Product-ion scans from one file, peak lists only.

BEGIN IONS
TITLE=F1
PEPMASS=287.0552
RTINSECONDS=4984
287.0552 100
END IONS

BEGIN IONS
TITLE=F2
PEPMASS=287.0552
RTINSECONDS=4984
105.0337 10
105.0699 8
107.0128 10
107.0494 11
109.0286 66
109.0359 10
111.0079 10
115.0545 49
116.0626 8
119.0495 9
121.0286 41
123.0445 15
127.0544 21
128.0622 43
128.0700 8
129.0704 19
131.0493 9
137.0237 100
139.0546 26
143.0492 15
147.0441 11
149.0236 16
157.0648 25
160.0519 8
161.0595 11
165.0184 15
167.0493 8
168.0574 11
END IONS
